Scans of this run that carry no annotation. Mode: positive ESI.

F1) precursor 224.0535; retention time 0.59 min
91.0522 (8), 121.0650 (5), 135.1202 (7), 144.0433 (7), 158.9695 (6), 162.0566 (100), 163.0568 (8), 164.0343 (13), 166.0626 (9), 167.0825 (7), 178.0698 (6), 194.9851 (6), 195.1130 (5), 206.0442 (20), 206.2009 (6), 207.1694 (5)

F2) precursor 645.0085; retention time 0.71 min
231.1010 (33), 232.1143 (48), 267.9253 (65), 279.1790 (31), 307.1657 (35), 341.9851 (42), 361.9537 (50), 374.9049 (38), 413.4883 (46), 472.9330 (37), 481.1925 (52), 489.3751 (63), 492.1313 (46), 510.0038 (37), 524.0010 (52), 530.1551 (40), 541.0906 (69), 583.0168 (63), 622.0239 (38), 643.2359 (100)

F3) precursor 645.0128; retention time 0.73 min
188.0725 (37), 282.2575 (35), 283.0257 (28), 288.3247 (37), 298.9535 (41), 339.2068 (29), 363.9162 (35), 369.8465 (40), 413.9438 (25), 457.9496 (41), 478.9420 (28), 500.0931 (28), 522.0819 (32), 523.1971 (26), 541.0040 (34), 583.2191 (37), 607.1755 (32), 635.1868 (24), 643.2374 (100), 645.0199 (62)

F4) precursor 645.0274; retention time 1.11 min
160.0319 (46), 299.0386 (42), 397.1155 (35), 430.9475 (54), 449.0807 (47), 459.9165 (28), 497.4825 (26), 526.0773 (28), 563.0056 (29), 590.9937 (25), 603.3547 (25), 642.0000 (33), 645.0226 (100)

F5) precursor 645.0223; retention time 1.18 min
304.9377 (29), 317.1195 (38), 360.9538 (33), 376.9969 (52), 383.1527 (35), 410.4665 (91), 425.1183 (36), 434.8332 (38), 451.7783 (40), 505.0556 (48), 520.1263 (38), 560.8368 (35), 588.0562 (28), 591.8522 (47), 592.8895 (62), 595.7454 (29), 610.8685 (29), 624.0772 (50), 643.2999 (43), 645.0167 (100)

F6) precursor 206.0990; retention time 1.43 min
118.0633 (10), 130.0642 (3), 135.1144 (9), 142.0715 (3), 143.0748 (11), 144.0475 (4), 144.0829 (15), 146.0398 (3), 146.0623 (11), 149.1303 (4), 155.0646 (3), 159.0910 (11), 160.0810 (6), 161.0997 (4), 163.9414 (3), 182.9861 (3), 187.9222 (4), 188.0708 (100), 189.0768 (15)

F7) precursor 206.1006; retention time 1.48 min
117.0717 (3), 118.0661 (13), 119.0623 (4), 122.0947 (2), 132.0796 (13), 143.0741 (6), 144.0433 (3), 144.0786 (22), 146.0609 (53), 159.0945 (8), 160.0769 (3), 170.0567 (7), 171.0611 (3), 188.0290 (2), 188.0714 (100), 189.0798 (15), 196.9750 (3)

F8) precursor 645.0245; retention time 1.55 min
188.8432 (15), 237.0154 (17), 248.0231 (16), 312.1367 (18), 319.3407 (15), 326.9389 (18), 353.2879 (22), 356.8621 (16), 365.8569 (11), 391.0939 (20), 463.5055 (17), 501.0725 (14), 512.8852 (16), 534.0731 (13), 546.2062 (14), 562.3315 (14), 562.8016 (13), 574.3829 (17), 580.0834 (16), 588.7838 (14), 604.9673 (16), 645.0227 (100)

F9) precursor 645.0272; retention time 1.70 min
229.9641 (70), 254.9251 (52), 262.0125 (46), 323.2325 (39), 331.7621 (78), 372.9153 (48), 383.8603 (76), 399.0041 (100), 430.3553 (76), 436.8777 (72), 438.9810 (39), 449.8076 (85), 452.4892 (67), 458.0314 (39), 459.9677 (46), 505.4713 (54), 545.3685 (78), 549.2254 (61), 552.7984 (37), 556.1771 (61), 556.7943 (39), 589.6854 (57), 606.0419 (39), 642.2628 (50), 643.2280 (35)

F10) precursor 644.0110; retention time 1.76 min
207.0422 (8), 292.9245 (5), 376.7787 (5), 386.8074 (5), 410.9854 (4), 442.1940 (5), 456.4245 (8), 468.3969 (4), 495.8285 (6), 516.9590 (4), 541.9846 (5), 550.9290 (6), 551.4102 (6), 553.0980 (5), 554.9017 (4), 581.9860 (7), 586.5127 (6), 596.9903 (5), 602.0399 (4), 641.0019 (4), 644.0024 (100)

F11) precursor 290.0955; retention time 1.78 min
82.0659 (17), 83.0530 (17), 84.9618 (19), 124.1187 (33), 144.1055 (25), 168.9206 (16), 171.0963 (15), 192.9066 (18), 213.1080 (19), 218.1187 (18), 220.9432 (30), 226.9200 (20), 231.0827 (23), 245.1724 (30), 274.9368 (16), 275.1314 (53), 287.9726 (20), 290.0980 (100)

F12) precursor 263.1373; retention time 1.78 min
81.0318 (6), 101.1067 (9), 128.0302 (7), 133.1065 (11), 191.0241 (7), 200.9378 (13), 204.8944 (13), 214.0867 (8), 244.1198 (8), 248.1027 (9), 261.1300 (100), 263.1370 (12)

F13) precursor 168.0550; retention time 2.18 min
84.9581 (13), 99.0476 (7), 116.9669 (6), 125.0607 (9), 125.9840 (6), 126.9969 (6), 128.0184 (7), 135.0555 (10), 136.9567 (6), 139.0535 (16), 145.0157 (8), 146.0688 (11), 148.0593 (38), 151.0295 (11), 151.0925 (6), 163.0245 (7), 168.0569 (100)

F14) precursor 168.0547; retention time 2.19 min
84.9591 (7), 100.9915 (5), 107.0896 (11), 139.0369 (5), 139.0553 (26), 139.0839 (12), 143.9915 (7), 148.0638 (13), 155.0417 (6), 168.0573 (100)

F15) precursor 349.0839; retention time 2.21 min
84.9607 (9), 107.0607 (9), 133.0171 (9), 147.0804 (9), 161.0469 (13), 163.0246 (8), 177.0468 (7), 187.0283 (7), 194.0821 (10), 197.0628 (9), 217.0781 (9), 219.0381 (8), 221.0711 (28), 223.0532 (12), 225.0636 (8), 225.9548 (10), 249.9981 (7), 251.0817 (11), 253.9431 (10), 265.0637 (8), 265.1051 (8), 271.8551 (7), 285.9932 (8), 291.0745 (19), 314.1367 (9), 347.1227 (7), 347.1826 (7), 349.0879 (100)

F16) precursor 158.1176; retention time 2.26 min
97.0646 (6), 106.9909 (19), 116.9735 (8), 125.0027 (44), 130.0606 (7), 146.9624 (10), 153.9541 (6), 158.1199 (100)

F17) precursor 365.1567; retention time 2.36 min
305.1567 (8), 306.1605 (2), 363.1631 (100), 365.1599 (13)

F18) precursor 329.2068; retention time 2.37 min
89.0602 (100), 90.0629 (7), 105.0743 (2), 115.9589 (1), 117.0777 (1), 121.0804 (1), 131.0733 (1), 133.0858 (88), 134.0711 (1), 134.0895 (5), 149.0601 (1), 164.0963 (1), 171.1236 (1), 173.0600 (1), 177.0598 (1), 177.1111 (32), 178.1162 (6), 221.1366 (4), 222.1416 (1), 239.1472 (4), 240.1504 (1), 254.9349 (1), 281.7915 (1), 283.1731 (6), 302.0665 (1), 309.1797 (2), 310.1900 (1), 327.2015 (71)

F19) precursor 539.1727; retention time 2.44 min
86.0108 (9), 112.0729 (7), 142.9364 (7), 151.0488 (11), 183.0336 (8), 211.0006 (7), 211.1276 (8), 244.0812 (7), 245.0737 (9), 286.1658 (7), 288.8240 (8), 299.0940 (8), 313.1050 (11), 340.0457 (8), 346.1337 (8), 397.1783 (9), 419.2242 (14), 451.4972 (11), 460.1550 (11), 469.0067 (7), 485.0705 (11), 490.6708 (10), 494.4563 (8), 495.3922 (7), 498.7657 (7), 537.1793 (8), 537.2516 (13), 539.1700 (100)

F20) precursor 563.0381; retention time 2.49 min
111.0466 (3), 150.1004 (2), 211.0771 (2), 223.0738 (3), 229.1228 (3), 233.1929 (3), 238.1200 (3), 242.0351 (2), 245.0760 (2), 271.0348 (11), 291.0946 (3), 293.0149 (100), 294.0194 (10), 295.0068 (10), 310.6875 (2), 311.0230 (3), 337.2035 (3), 345.0047 (2), 345.1189 (3), 347.8108 (2), 365.0103 (2), 384.9879 (3), 429.6641 (2), 444.1813 (2), 445.2130 (2), 452.0033 (2), 460.0447 (2), 560.2305 (3)

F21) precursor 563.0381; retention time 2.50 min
156.0189 (11), 188.0176 (2), 197.1232 (3), 217.1307 (2), 231.1166 (2), 233.0674 (3), 248.0617 (2), 271.0255 (2), 291.1566 (2), 292.9782 (5), 293.0142 (100), 294.0165 (17), 295.0165 (10), 297.0071 (2), 311.0258 (8), 360.9491 (3), 391.1103 (3), 393.2103 (2), 398.1202 (3), 400.1761 (2), 413.9220 (2), 465.0972 (2), 482.2676 (4), 501.0711 (2), 527.2136 (2), 543.2905 (2), 544.2978 (2), 560.2657 (2)

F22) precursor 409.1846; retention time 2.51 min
349.1831 (11), 350.1901 (3), 407.1888 (100), 409.1870 (8)

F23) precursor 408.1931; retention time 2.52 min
349.1848 (54), 350.1855 (9), 408.1904 (100)

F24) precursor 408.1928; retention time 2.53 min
349.1833 (66), 350.1841 (14), 408.1926 (100)

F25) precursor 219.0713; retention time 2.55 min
129.0358 (10), 133.0352 (12), 138.0385 (11), 139.0541 (14), 152.0548 (9), 154.9326 (7), 159.0514 (21), 160.9138 (5), 161.0667 (15), 168.0538 (10), 180.0576 (7), 181.0616 (14), 190.0707 (6), 194.9944 (11), 205.0140 (5), 217.1005 (7), 219.0723 (100)

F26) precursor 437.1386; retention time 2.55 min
115.0097 (7), 133.0140 (4), 152.0702 (5), 163.0239 (4), 165.0247 (4), 177.1671 (5), 182.0864 (6), 194.9503 (5), 203.0604 (4), 207.0542 (9), 213.0365 (5), 225.1596 (4), 247.0823 (5), 257.1267 (5), 277.1006 (8), 295.0938 (5), 323.1434 (6), 326.9446 (5), 357.0388 (6), 369.0526 (4), 379.1534 (11), 379.1851 (5), 387.8592 (6), 391.9996 (4), 393.2249 (5), 420.0157 (5), 435.2230 (6), 437.1386 (100)

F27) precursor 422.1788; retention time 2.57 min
98.0620 (7), 136.0765 (7), 140.0432 (9), 145.0098 (9), 146.1562 (10), 176.9091 (6), 198.1217 (6), 211.1110 (6), 214.0524 (5), 227.2022 (6), 252.0640 (7), 256.0733 (6), 275.1100 (6), 279.0721 (5), 301.1513 (9), 305.1533 (22), 319.1361 (7), 324.2232 (6), 324.8176 (6), 356.9512 (5), 357.0708 (5), 363.1645 (100), 364.1634 (11), 365.1750 (8), 377.1630 (6), 379.1740 (6), 384.4487 (7), 403.1796 (6)

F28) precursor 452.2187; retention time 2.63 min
393.2118 (49), 394.2155 (8), 452.2190 (100)

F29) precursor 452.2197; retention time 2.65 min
349.1847 (3), 393.2104 (49), 394.2129 (13), 452.2179 (100)

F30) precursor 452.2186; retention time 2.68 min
116.0718 (7), 118.0845 (7), 141.0596 (6), 159.0914 (5), 213.1077 (4), 221.0963 (6), 243.1484 (9), 249.0661 (10), 262.1248 (7), 275.9385 (5), 284.1080 (5), 288.1603 (5), 323.2253 (6), 333.1684 (5), 368.1474 (5), 377.1881 (10), 393.0723 (8), 393.2157 (40), 394.2105 (12), 395.2292 (9), 396.4257 (5), 406.1144 (5), 427.1534 (7), 440.8700 (6), 449.2006 (7), 450.1938 (4), 450.2216 (6), 452.2197 (100)

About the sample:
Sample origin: Homo sapiens
MS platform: maXis
Study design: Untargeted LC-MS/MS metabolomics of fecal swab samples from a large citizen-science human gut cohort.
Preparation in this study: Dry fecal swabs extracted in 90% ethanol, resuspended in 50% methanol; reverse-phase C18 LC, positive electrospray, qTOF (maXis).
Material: feces
Extract: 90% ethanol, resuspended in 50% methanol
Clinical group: unhealthy (not otherwise specified)
Project: AmericanGut3K dataset
